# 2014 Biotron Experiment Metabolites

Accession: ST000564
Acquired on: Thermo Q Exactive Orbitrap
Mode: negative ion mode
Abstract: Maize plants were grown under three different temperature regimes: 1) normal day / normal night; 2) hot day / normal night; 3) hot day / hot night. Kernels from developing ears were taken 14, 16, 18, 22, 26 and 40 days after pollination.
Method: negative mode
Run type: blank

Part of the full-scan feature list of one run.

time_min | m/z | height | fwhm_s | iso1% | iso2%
0.07 | 158.0471 | 6.2e5 | 1 | - | -
0.07 | 171.0421 | 6.1e5 | 1 | - | -
0.07 | 83.0245 | 5.7e5 | 1 | - | -
0.07 | 159.0311 | 5.4e5 | 1 | - | -
0.07 | 167.0211 | 5.4e5 | 1 | - | -
0.07 | 173.0577 | 4.8e5 | 1 | - | -
0.07 | 198.0532 | 4.8e5 | 1 | - | -
0.07 | 111.0199 | 4.8e5 | 1 | - | -
0.07 | 96.0199 | 4.6e5 | 1 | - | -
0.07 | 122.0473 | 4.6e5 | 1 | - | -
0.07 | 183.0422 | 4.3e5 | 1 | - | -
0.07 | 172.0377 | 4.2e5 | 1 | - | -
0.07 | 119.0363 | 4.1e5 | 1 | - | -
0.07 | 121.0518 | 4.0e5 | 1 | - | -
0.07 | 149.0468 | 3.9e5 | 1 | - | -
0.07 | 122.0359 | 3.8e5 | 1 | - | -
0.07 | 194.0324 | 3.8e5 | 1 | - | -
0.07 | 110.0358 | 3.8e5 | 1 | - | -
0.07 | 133.0156 | 3.3e5 | 1 | - | -
0.07 | 152.0103 | 3.2e5 | 1 | - | -
0.07 | 82.0405 | 3.2e5 | 1 | - | -
0.07 | 124.0152 | 3.0e5 | 1 | - | -
0.07 | 134.0360 | 2.9e5 | 1 | - | -
0.07 | 168.0315 | 2.8e5 | 1 | - | -
0.07 | 186.0417 | 2.5e5 | 1 | - | -
0.07 | 154.0275 | 2.3e5 | 3 | - | -
0.07 | 87.0195 | 2.1e5 | 1 | - | -
0.07 | 146.9386 | 6.9e6 | 6 | - | -
0.07 | 121.0043 | 2.2e5 | 1 | - | -
0.08 | 182.9884 | 2.0e5 | 1 | - | -
0.09 | 336.8580 | 5.7e6 | 1 | 8 | 9
0.09 | 308.8632 | 5.6e6 | 1 | 6 | 4
0.09 | 333.8582 | 3.2e6 | 1 | 30 | 29
0.09 | 184.9290 | 2.8e6 | 2 | - | -
0.09 | 305.8642 | 2.6e6 | 1 | 33 | 16
0.09 | 554.7194 | 2.0e6 | 1 | 18 | 25
0.09 | 408.7880 | 1.9e6 | 1 | 10 | 12
0.09 | 140.9394 | 1.5e6 | 2 | - | -
0.09 | 476.7752 | 1.4e6 | 1 | 14 | 20
0.09 | 482.7881 | 9.9e5 | 1 | 14 | 29
0.09 | 405.7882 | 9.8e5 | 2 | 40 | 25
0.09 | 262.8577 | 7.7e5 | 1 | - | -
0.09 | 185.9332 | 6.8e5 | 2 | - | -
0.09 | 330.8596 | 6.7e5 | 1 | - | -
0.09 | 622.7059 | 6.3e5 | 2 | - | -
0.09 | 259.8581 | 4.8e5 | 1 | 20 | -
0.09 | 552.7237 | 4.8e5 | 2 | - | -
0.09 | 181.9293 | 4.8e5 | 1 | - | -
0.09 | 331.8640 | 4.6e5 | 1 | - | -
0.09 | 332.8618 | 4.2e5 | 2 | - | -
0.09 | 404.8459 | 4.1e5 | 4 | 9 | 16
0.09 | 303.8688 | 3.8e5 | 2 | - | -
0.09 | 479.7888 | 3.5e5 | 2 | - | -
0.09 | 302.8640 | 3.5e5 | 2 | - | -
0.09 | 376.8516 | 3.2e5 | 3 | - | -
0.09 | 481.7911 | 2.9e5 | 1 | - | -
0.09 | 280.8690 | 2.9e5 | 1 | - | -
0.09 | 474.7793 | 2.3e5 | 2 | - | -
0.09 | 264.8736 | 2.1e5 | 1 | - | -
0.09 | 190.9282 | 1.1e7 | 7 | 1 | -
0.09 | 187.9287 | 9.2e6 | 3 | 1 | 4
0.09 | 143.9389 | 4.8e6 | 3 | 2 | -
0.09 | 154.9740 | 2.6e6 | 2 | - | -
0.09 | 193.8943 | 4.4e5 | 2 | 8 | -
0.09 | 255.9162 | 3.6e5 | 3 | - | -
0.09 | 99.9487 | 3.6e5 | 2 | - | -
0.09 | 186.9321 | 3.5e5 | 2 | - | -
0.09 | 472.8327 | 2.9e5 | 5 | - | -
0.09 | 326.8297 | 2.8e5 | 4 | 8 | 38
0.09 | 298.8349 | 2.5e5 | 3 | - | -
0.09 | 177.8997 | 2.1e5 | 3 | - | -
0.09 | 117.0458 | 2.0e5 | 4 | - | -
0.10 | 196.8940 | 4.9e5 | 6 | - | -
0.10 | 161.0454 | 3.5e5 | 8 | - | -
0.11 | 96.9692 | 5.2e5 | 37 | - | -
0.11 | 136.9096 | 4.0e5 | 8 | - | -
0.11 | 207.0510 | 3.0e5 | 11 | 9 | -
0.11 | 182.8963 | 2.7e5 | 10 | - | -
0.11 | 264.8812 | 2.3e5 | 6 | - | -
0.12 | 127.0149 | 2.0e5 | 19 | - | -
0.12 | 180.8994 | 8.5e5 | 10 | 2 | -
0.12 | 112.9990 | 6.3e5 | 53 | - | -
0.12 | 326.9026 | 3.8e5 | 36 | - | -
0.13 | 100.0037 | 3.5e5 | 12 | - | -
0.13 | 170.8705 | 2.8e5 | 12 | - | -
0.13 | 92.0249 | 2.5e5 | 10 | 5 | -
0.14 | 136.8630 | 4.9e5 | 36 | - | -
0.16 | 134.8652 | 1.4e6 | 31 | - | -
0.16 | 132.8678 | 1.4e6 | 37 | - | -
0.16 | 188.9124 | 4.0e5 | 36 | - | -
0.16 | 144.9231 | 2.6e5 | 36 | - | -
0.17 | 232.9024 | 2.7e5 | 31 | - | -
0.32 | 88.9876 | 3.8e6 | 12 | - | -
0.32 | 91.0031 | 2.7e6 | 24 | - | -
0.32 | 87.0082 | 2.6e5 | 18 | - | -
0.38 | 88.9876 | 4.0e6 | 3 | - | -
0.45 | 88.9876 | 4.1e6 | 4 | - | -
0.45 | 116.9828 | 2.5e5 | 34 | - | -
0.49 | 172.9371 | 3.4e5 | 36 | - | -
0.52 | 91.0031 | 2.6e6 | 2 | - | -
